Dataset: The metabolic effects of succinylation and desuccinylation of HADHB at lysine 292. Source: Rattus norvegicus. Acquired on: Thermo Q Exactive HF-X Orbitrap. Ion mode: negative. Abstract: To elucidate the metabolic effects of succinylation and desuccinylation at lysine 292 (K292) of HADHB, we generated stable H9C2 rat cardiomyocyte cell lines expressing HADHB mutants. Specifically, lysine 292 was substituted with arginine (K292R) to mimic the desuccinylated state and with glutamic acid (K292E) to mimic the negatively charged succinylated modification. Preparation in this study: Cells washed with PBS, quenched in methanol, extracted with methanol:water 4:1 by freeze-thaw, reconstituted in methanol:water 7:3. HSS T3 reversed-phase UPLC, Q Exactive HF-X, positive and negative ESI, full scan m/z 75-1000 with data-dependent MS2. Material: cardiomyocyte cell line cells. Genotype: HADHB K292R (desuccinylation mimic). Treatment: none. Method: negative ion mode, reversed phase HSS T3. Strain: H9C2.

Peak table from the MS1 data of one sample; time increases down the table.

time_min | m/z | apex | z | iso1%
7.20 | 77.7938 | 5.7e5 | - | -
7.20 | 362.9599 | 5.5e5 | - | -
7.20 | 277.1469 | 5.0e5 | - | -
7.20 | 377.2364 | 4.7e5 | - | -
7.21 | 398.9173 | 1.1e6 | - | -
7.21 | 793.5032 | 1.1e6 | - | -
7.21 | 400.9134 | 6.7e5 | - | -
7.21 | 645.1322 | 5.0e5 | - | -
7.21 | 197.0194 | 4.4e5 | - | -
7.23 | 257.2111 | 1.2e6 | - | -
7.23 | 379.0752 | 7.0e5 | - | -
7.23 | 394.9234 | 5.1e5 | - | -
7.23 | 475.3654 | 4.8e5 | - | -
7.24 | 543.2948 | 5.0e6 | 1 | 38
7.24 | 96.9686 | 4.9e6 | - | -
7.24 | 214.1903 | 2.0e6 | - | -
7.24 | 699.4784 | 1.4e6 | - | -
7.24 | 275.2189 | 9.3e5 | - | -
7.24 | 361.2605 | 7.8e5 | - | -
7.24 | 464.2855 | 4.8e5 | - | -
7.25 | 413.1387 | 1.7e6 | 1 | 32
7.25 | 396.9193 | 1.3e6 | - | -
7.25 | 321.1744 | 1.2e6 | - | -
7.25 | 314.2773 | 8.9e5 | - | -
7.25 | 600.4985 | 8.7e5 | - | -
7.25 | 78.9580 | 8.5e5 | - | -
7.25 | 865.4997 | 6.5e5 | - | -
7.25 | 507.2729 | 5.6e5 | - | -
7.25 | 447.1164 | 4.8e5 | - | -
7.26 | 133.0507 | 6.0e6 | - | -
7.26 | 157.0510 | 5.3e6 | - | -
7.26 | 172.0619 | 4.6e6 | - | -
7.26 | 92.0242 | 4.3e6 | - | -
7.26 | 118.0400 | 4.1e6 | - | -
7.26 | 120.0558 | 4.1e6 | - | -
7.26 | 132.0555 | 3.9e6 | - | -
7.26 | 171.0665 | 3.6e6 | - | -
7.26 | 186.0771 | 3.5e6 | - | -
7.26 | 109.0395 | 3.4e6 | - | -
7.26 | 147.0667 | 3.4e6 | - | -
7.26 | 121.0510 | 3.1e6 | - | -
7.26 | 213.0889 | 2.9e6 | - | -
7.26 | 159.0665 | 2.9e6 | - | -
7.26 | 134.0348 | 2.2e6 | - | -
7.26 | 148.0509 | 1.8e6 | - | -
7.26 | 205.0725 | 1.5e6 | - | -
7.26 | 124.0505 | 1.5e6 | - | -
7.26 | 237.0897 | 1.2e6 | - | -
7.26 | 169.0511 | 1.1e6 | - | -
7.26 | 144.0560 | 1.1e6 | - | -
7.26 | 149.0460 | 9.3e5 | - | -
7.26 | 173.0456 | 8.7e5 | - | -
7.26 | 104.0243 | 8.1e5 | - | -
7.26 | 484.0395 | 8.1e5 | - | -
7.26 | 93.0083 | 7.5e5 | - | -
7.26 | 185.0824 | 6.8e5 | - | -
7.28 | 313.2752 | 2.3e6 | - | -
7.28 | 536.5046 | 1.5e6 | 1 | 48
7.28 | 363.1845 | 1.5e6 | - | -
7.28 | 485.0376 | 1.1e6 | - | -
7.28 | 419.1693 | 9.7e5 | - | -
7.28 | 267.1956 | 8.2e5 | - | -
7.28 | 312.2622 | 7.7e5 | - | -
7.28 | 387.0024 | 7.7e5 | - | -
7.28 | 790.5599 | 5.8e5 | - | -
7.28 | 841.5048 | 5.8e5 | - | -
7.28 | 418.9668 | 5.2e5 | - | -
7.28 | 385.0059 | 4.6e5 | - | -
7.28 | 367.1525 | 4.4e5 | - | -
7.29 | 421.2248 | 6.0e6 | 1 | 24
7.29 | 381.1958 | 2.9e6 | - | -
7.29 | 301.2180 | 2.8e6 | 1 | 18
7.29 | 417.1704 | 2.3e6 | - | -
7.29 | 345.2089 | 2.2e6 | - | -
7.29 | 271.2092 | 1.7e6 | - | -
7.29 | 356.2820 | 1.5e6 | - | -
7.29 | 422.9595 | 9.0e5 | - | -
7.29 | 379.2862 | 4.2e5 | - | -
7.29 | 323.1356 | 4.1e5 | - | -
7.29 | 511.0160 | 4.1e5 | - | -
7.30 | 596.5237 | 2.4e6 | 1 | 37
7.30 | 323.2957 | 1.4e6 | - | -
7.30 | 743.1907 | 6.1e5 | - | -
7.30 | 95.0240 | 5.1e5 | - | -
7.30 | 411.1506 | 4.6e5 | - | -
7.31 | 313.2375 | 3.2e6 | - | -
7.31 | 90.0085 | 2.9e6 | - | -
7.31 | 417.1444 | 1.2e6 | - | -
7.31 | 420.9648 | 8.3e5 | - | -
7.31 | 85.0032 | 5.4e5 | - | -
7.31 | 454.9258 | 5.0e5 | - | -
7.33 | 277.1818 | 1.9e6 | - | -
7.33 | 443.2943 | 1.5e6 | - | -
7.33 | 437.2104 | 5.6e5 | - | -
7.33 | 414.9293 | 5.5e5 | - | -
7.33 | 434.8745 | 5.3e5 | - | -
7.33 | 434.9791 | 5.3e5 | - | -
7.33 | 371.2387 | 4.6e5 | - | -
7.33 | 862.6910 | 4.5e5 | - | -
7.34 | 147.0838 | 4.7e6 | - | -
7.34 | 441.2525 | 2.6e6 | 1 | 34
7.34 | 507.0829 | 2.1e6 | 1 | 45
7.34 | 339.2885 | 2.0e6 | - | -
7.34 | 483.0396 | 2.0e6 | - | -
7.34 | 437.2906 | 1.6e6 | - | -
7.34 | 509.0188 | 1.5e6 | - | -
7.34 | 413.2461 | 1.3e6 | - | -
7.34 | 226.0068 | 1.2e6 | - | -
7.34 | 481.3122 | 1.1e6 | - | -
7.34 | 617.0998 | 1.0e6 | - | -
7.34 | 227.0044 | 8.9e5 | - | -
7.34 | 81.2950 | 7.9e5 | - | -
7.34 | 398.1997 | 7.0e5 | - | -
7.34 | 381.3001 | 5.0e5 | - | -
7.34 | 750.5308 | 5.0e5 | - | -
7.34 | 81.2978 | 4.7e5 | - | -
7.35 | 314.2153 | 5.8e6 | 1 | 17
7.35 | 277.2164 | 4.5e6 | 1 | 18
7.35 | 312.2530 | 1.9e6 | - | -
7.35 | 251.2007 | 1.0e6 | - | -
7.35 | 234.9756 | 7.9e5 | - | -
7.35 | 456.9211 | 6.0e5 | - | -
7.35 | 409.3104 | 5.9e5 | - | -
7.35 | 303.0129 | 5.8e5 | - | -
7.35 | 677.0539 | 5.1e5 | - | -
7.35 | 556.3773 | 5.1e5 | - | -
7.36 | 387.2313 | 5.8e5 | - | -
7.36 | 382.2977 | 4.9e5 | - | -
7.36 | 383.1734 | 4.5e5 | - | -
7.38 | 149.0088 | 3.2e6 | - | -
7.38 | 497.0900 | 3.1e6 | - | -
7.38 | 225.0616 | 2.5e6 | - | -
7.38 | 499.0883 | 2.1e6 | - | -
7.38 | 358.2963 | 1.8e6 | - | -
7.38 | 166.0396 | 1.5e6 | - | -
7.38 | 167.0369 | 1.4e6 | - | -
7.38 | 669.1716 | 1.3e6 | 1 | 54
7.38 | 443.2483 | 1.0e6 | - | -
7.38 | 507.0271 | 9.4e5 | - | -
7.38 | 393.3355 | 8.2e5 | - | -
7.38 | 326.2760 | 6.2e5 | - | -
7.38 | 645.1322 | 5.8e5 | - | -
7.38 | 188.9508 | 4.8e5 | - | -
7.38 | 383.3168 | 4.5e5 | - | -
7.39 | 285.2429 | 6.0e6 | 1 | 16
7.39 | 241.2165 | 5.1e6 | - | -
7.39 | 335.1902 | 3.3e6 | 1 | 19
7.39 | 337.1503 | 8.2e5 | - | -
7.39 | 328.1833 | 6.7e5 | - | -
7.39 | 448.9949 | 6.1e5 | - | -
7.39 | 692.0992 | 4.6e5 | - | -
7.40 | 133.0507 | 5.4e6 | - | -
7.40 | 130.0400 | 4.8e6 | - | -
7.40 | 362.2355 | 4.5e6 | 1 | 20
7.40 | 157.0511 | 4.2e6 | - | -
7.40 | 92.0242 | 3.8e6 | - | -
7.40 | 118.0401 | 3.2e6 | - | -
7.40 | 147.0666 | 3.0e6 | - | -
7.40 | 132.0554 | 2.7e6 | - | -
7.40 | 171.0664 | 2.6e6 | - | -
7.40 | 121.0506 | 2.5e6 | - | -
7.40 | 163.0616 | 2.2e6 | - | -
7.40 | 122.0352 | 2.0e6 | - | -
7.40 | 205.0726 | 1.7e6 | - | -
7.40 | 90.0085 | 1.4e6 | - | -
7.40 | 108.0193 | 9.5e5 | - | -
7.40 | 336.2480 | 7.9e5 | - | -
7.40 | 161.0451 | 7.9e5 | - | -
7.40 | 94.0036 | 7.7e5 | - | -
7.40 | 173.0818 | 7.6e5 | - | -
7.40 | 529.3073 | 5.5e5 | - | -
7.41 | 327.2315 | 6.0e6 | - | -
7.41 | 525.0519 | 5.3e6 | 1 | 50
7.41 | 301.0152 | 5.2e6 | 1 | 25
7.41 | 375.0332 | 3.2e6 | - | -
7.41 | 334.2509 | 2.5e6 | - | -
7.41 | 353.1731 | 1.8e6 | - | -
7.41 | 451.0278 | 1.3e6 | - | -
7.41 | 410.9354 | 1.1e6 | - | -
7.41 | 307.1947 | 1.0e6 | - | -
7.41 | 333.2102 | 9.7e5 | - | -
7.41 | 78.9581 | 8.5e5 | - | -
7.41 | 412.9313 | 8.5e5 | - | -
7.41 | 675.0725 | 8.3e5 | - | -
7.41 | 444.8974 | 8.0e5 | - | -
7.41 | 479.2218 | 7.3e5 | - | -
7.41 | 346.2128 | 5.5e5 | - | -
7.41 | 618.0960 | 5.0e5 | - | -
7.41 | 291.1619 | 4.7e5 | - | -
7.41 | 448.8917 | 4.4e5 | - | -
7.43 | 465.3039 | 5.9e6 | 1 | 29
7.43 | 388.2520 | 4.6e6 | 1 | 23
7.43 | 84.0081 | 3.5e6 | - | -
7.43 | 483.2742 | 3.0e6 | 1 | 24
7.43 | 615.1005 | 2.5e6 | 1 | 58
7.43 | 459.4334 | 2.4e6 | - | -
7.43 | 289.2353 | 2.0e6 | - | -
7.43 | 463.2826 | 1.5e6 | 1 | 28
7.43 | 671.2665 | 1.5e6 | - | -
7.43 | 424.9525 | 1.4e6 | - | -
7.43 | 349.2054 | 1.3e6 | - | -
7.43 | 361.2050 | 1.3e6 | - | -
7.43 | 426.9489 | 1.2e6 | - | -
7.43 | 378.2134 | 1.2e6 | - | -
7.43 | 390.9895 | 1.1e6 | - | -
7.43 | 432.8775 | 9.7e5 | 3 | 74
7.43 | 460.9096 | 9.2e5 | - | -
7.43 | 601.0449 | 8.9e5 | - | -
7.43 | 675.0630 | 8.8e5 | - | -
7.43 | 392.9879 | 8.3e5 | - | -
7.43 | 428.9440 | 7.7e5 | - | -
7.43 | 458.9137 | 7.5e5 | - | -
7.43 | 446.8932 | 6.8e5 | - | -
7.43 | 460.3106 | 6.3e5 | - | -
7.43 | 562.3779 | 5.4e5 | - | -
7.43 | 865.4997 | 5.3e5 | - | -
7.43 | 226.9953 | 5.3e5 | - | -
7.43 | 225.2212 | 5.3e5 | - | -
7.43 | 80.9641 | 5.1e5 | - | -
7.43 | 309.1533 | 5.0e5 | - | -
7.43 | 377.0327 | 4.7e5 | - | -
7.43 | 114.9483 | 4.3e5 | - | -
7.44 | 335.1700 | 3.0e6 | 1 | 20
7.44 | 585.0155 | 1.9e6 | - | -
7.44 | 489.2763 | 1.8e6 | 1 | 31
7.44 | 281.2110 | 1.2e6 | - | -
7.44 | 586.4996 | 1.1e6 | 1 | 36
7.44 | 415.2919 | 9.8e5 | - | -
7.44 | 465.0824 | 9.6e5 | 1 | 48
7.44 | 691.3960 | 9.5e5 | - | -
7.44 | 457.4208 | 9.1e5 | - | -
7.44 | 183.0120 | 9.1e5 | - | -
7.44 | 379.2164 | 6.4e5 | - | -
7.44 | 342.2693 | 5.6e5 | - | -
7.44 | 79.9565 | 5.3e5 | - | -
7.44 | 355.1946 | 5.0e5 | - | -
7.44 | 635.2039 | 4.2e5 | - | -
7.45 | 561.2271 | 6.6e5 | - | -
7.45 | 504.3727 | 6.0e5 | - | -
7.45 | 633.2064 | 5.6e5 | - | -
7.45 | 599.0724 | 5.2e5 | - | -
7.45 | 84.7989 | 5.0e5 | - | -
7.46 | 275.2192 | 8.5e5 | - | -
7.46 | 599.2456 | 8.3e5 | - | -
7.46 | 280.8138 | 8.0e5 | - | -
7.46 | 467.9812 | 7.3e5 | - | -
7.46 | 415.0337 | 6.7e5 | - | -
7.46 | 610.5363 | 4.7e5 | - | -
7.48 | 351.1649 | 4.8e6 | 1 | 24
7.48 | 463.0111 | 3.0e6 | 1 | 17
7.48 | 647.1072 | 2.8e6 | 1 | 63
7.48 | 409.1731 | 2.6e6 | 1 | 29
7.48 | 216.2015 | 2.2e6 | - | -
7.48 | 309.2431 | 1.5e6 | - | -
7.48 | 360.2669 | 1.2e6 | - | -
7.48 | 91.0207 | 1.1e6 | - | -
7.48 | 586.0197 | 9.4e5 | - | -
7.48 | 465.1572 | 9.0e5 | - | -
7.48 | 465.9840 | 8.9e5 | - | -
7.48 | 335.1537 | 8.3e5 | - | -
7.48 | 315.0757 | 7.7e5 | - | -
7.48 | 376.0345 | 7.4e5 | - | -
7.48 | 597.2506 | 6.2e5 | - | -
7.48 | 450.9950 | 5.4e5 | - | -
7.49 | 461.0134 | 1.5e6 | - | -
7.49 | 427.1813 | 1.4e6 | - | -
7.49 | 271.2093 | 9.5e5 | - | -
7.49 | 279.0910 | 8.5e5 | - | -
7.49 | 385.2528 | 7.8e5 | - | -
7.49 | 255.1965 | 6.7e5 | - | -
7.49 | 381.1403 | 5.4e5 | - | -
7.49 | 762.5035 | 5.0e5 | - | -
7.49 | 463.9857 | 4.9e5 | - | -
7.49 | 470.9337 | 4.7e5 | - | -
7.50 | 381.1964 | 3.2e6 | 1 | 29
7.50 | 341.3063 | 1.2e6 | - | -
7.50 | 371.0645 | 1.2e6 | - | -
7.50 | 363.1839 | 1.2e6 | 1 | 33
7.50 | 417.1710 | 8.6e5 | - | -
7.50 | 587.0187 | 7.2e5 | - | -
7.50 | 428.0574 | 6.4e5 | - | -
7.50 | 283.1367 | 4.7e5 | - | -
7.51 | 429.0487 | 5.7e6 | - | -
7.51 | 313.0789 | 4.7e6 | - | -
7.51 | 358.2427 | 4.6e6 | 1 | 19
7.51 | 297.0470 | 4.3e6 | 1 | 26
7.51 | 381.2320 | 4.0e6 | 1 | 19
7.51 | 300.0261 | 2.3e6 | - | -
7.51 | 91.0208 | 1.8e6 | - | -
7.51 | 149.0089 | 1.6e6 | - | -
7.51 | 314.0779 | 1.6e6 | - | -
7.51 | 377.1811 | 1.4e6 | - | -
7.51 | 147.0839 | 7.7e5 | - | -
7.51 | 250.1440 | 6.5e5 | - | -
7.51 | 296.2052 | 6.3e5 | - | -
7.51 | 234.9756 | 6.2e5 | - | -
7.51 | 93.0003 | 6.2e5 | - | -
7.51 | 315.0569 | 5.2e5 | - | -
7.51 | 166.0394 | 4.9e5 | - | -
7.51 | 188.9509 | 4.8e5 | - | -
7.51 | 432.0545 | 4.5e5 | - | -
7.53 | 362.2390 | 1.2e6 | - | -
7.53 | 558.4659 | 1.1e6 | - | -
7.53 | 378.1794 | 8.9e5 | - | -
7.53 | 430.0262 | 4.8e5 | - | -
7.54 | 341.1958 | 2.3e6 | 1 | 20
7.54 | 355.2840 | 1.7e6 | 1 | 27
7.54 | 474.9262 | 1.1e6 | - | -
7.54 | 653.3006 | 9.7e5 | - | -
7.54 | 583.4917 | 8.4e5 | - | -
7.54 | 171.1382 | 6.7e5 | - | -
7.54 | 761.5776 | 5.0e5 | - | -
7.55 | 301.2179 | 5.3e6 | 1 | 28
7.55 | 83.0241 | 5.1e6 | - | -
7.55 | 329.2506 | 3.0e6 | 1 | 24
7.55 | 409.0006 | 2.3e6 | 1 | 17
7.55 | 432.0250 | 9.9e5 | - | -
7.55 | 112.0505 | 5.3e5 | - | -
7.55 | 771.5224 | 4.3e5 | - | -
7.56 | 438.9682 | 4.8e6 | 1 | 17
7.56 | 427.0523 | 3.4e6 | - | -
7.56 | 403.0087 | 3.2e6 | 1 | 19
7.56 | 339.2884 | 3.2e6 | 1 | 20
7.56 | 321.2087 | 3.2e6 | 1 | 18
7.56 | 431.0470 | 3.1e6 | - | -
7.56 | 442.9592 | 2.3e6 | 1 | 18
7.56 | 487.1573 | 1.3e6 | 1 | 38
7.56 | 430.0534 | 1.0e6 | - | -
7.56 | 433.0465 | 1.0e6 | - | -
7.56 | 476.9215 | 8.1e5 | - | -
7.56 | 587.0111 | 5.4e5 | - | -
7.56 | 383.3149 | 5.3e5 | - | -
7.56 | 429.1045 | 4.8e5 | - | -
7.56 | 369.0274 | 4.3e5 | - | -
7.58 | 291.2334 | 2.3e6 | - | -
7.58 | 443.2237 | 2.2e6 | 1 | 34
7.58 | 393.2137 | 1.6e6 | - | -
7.58 | 141.0163 | 9.6e5 | - | -
7.58 | 229.2029 | 8.6e5 | - | -
7.58 | 616.1046 | 7.5e5 | - | -
7.58 | 434.0206 | 7.4e5 | - | -
7.58 | 446.3764 | 6.5e5 | - | -
7.59 | 436.9712 | 2.1e6 | - | -
7.59 | 425.2579 | 1.6e6 | 1 | 22
7.59 | 505.1700 | 1.5e6 | - | -
7.59 | 384.2584 | 1.4e6 | 1 | 37
7.59 | 467.0058 | 1.2e6 | - | -
7.59 | 472.9276 | 8.6e5 | - | -
7.59 | 420.2426 | 8.5e5 | - | -
7.59 | 389.2180 | 8.1e5 | - | -
7.59 | 367.3583 | 6.4e5 | - | -
7.59 | 325.2385 | 6.1e5 | - | -
7.59 | 372.0666 | 5.4e5 | - | -
7.59 | 400.9931 | 5.1e5 | - | -
7.59 | 394.1909 | 4.9e5 | - | -
7.59 | 381.3723 | 4.7e5 | - | -
7.59 | 521.0834 | 4.7e5 | - | -
7.60 | 353.1989 | 4.6e6 | 1 | 19
7.60 | 431.0979 | 1.6e6 | - | -
7.60 | 444.9571 | 8.6e5 | - | -
7.60 | 452.9851 | 5.5e5 | - | -
7.60 | 454.9791 | 4.6e5 | - | -
7.60 | 602.0506 | 4.4e5 | - | -
7.61 | 363.2217 | 4.9e6 | 1 | 25
7.61 | 406.2766 | 1.3e6 | - | -
7.61 | 521.1343 | 9.0e5 | - | -
7.61 | 522.1385 | 5.5e5 | - | -
7.61 | 476.3405 | 4.5e5 | - | -
7.63 | 347.2243 | 2.8e6 | 1 | 26
7.63 | 376.2504 | 1.1e6 | - | -
7.63 | 138.9698 | 9.8e5 | - | -
7.63 | 469.2826 | 9.0e5 | - | -
7.63 | 609.5094 | 8.2e5 | - | -
7.63 | 303.2005 | 6.1e5 | - | -
7.63 | 395.3150 | 5.7e5 | - | -
7.63 | 391.2331 | 4.2e5 | - | -
7.64 | 480.3103 | 4.7e6 | 1 | 25
7.64 | 295.2279 | 4.2e6 | 1 | 18
7.64 | 361.2419 | 4.0e6 | - | -
7.64 | 285.2427 | 3.7e6 | 1 | 21
7.64 | 571.4926 | 3.7e6 | - | -
7.64 | 720.4949 | 3.6e6 | 1 | 43
7.64 | 772.5249 | 2.9e6 | 1 | 62
7.64 | 429.1947 | 1.9e6 | 1 | 29
7.64 | 762.5043 | 1.6e6 | 1 | 37
7.64 | 774.5457 | 1.5e6 | - | -
7.64 | 329.2316 | 1.4e6 | - | -
7.64 | 764.5185 | 1.3e6 | 1 | 40
7.64 | 436.2825 | 8.0e5 | - | -
7.64 | 738.5046 | 7.9e5 | - | -
7.64 | 387.2558 | 7.5e5 | - | -
7.64 | 339.2492 | 7.3e5 | - | -
7.64 | 734.5128 | 7.3e5 | - | -
7.64 | 407.3509 | 6.4e5 | - | -
7.64 | 841.5048 | 5.6e5 | - | -
7.64 | 771.5109 | 5.4e5 | - | -
7.64 | 91.3105 | 5.2e5 | - | -
7.64 | 791.4794 | 4.9e5 | - | -
7.64 | 760.5295 | 4.4e5 | - | -
7.64 | 91.3137 | 4.3e5 | - | -
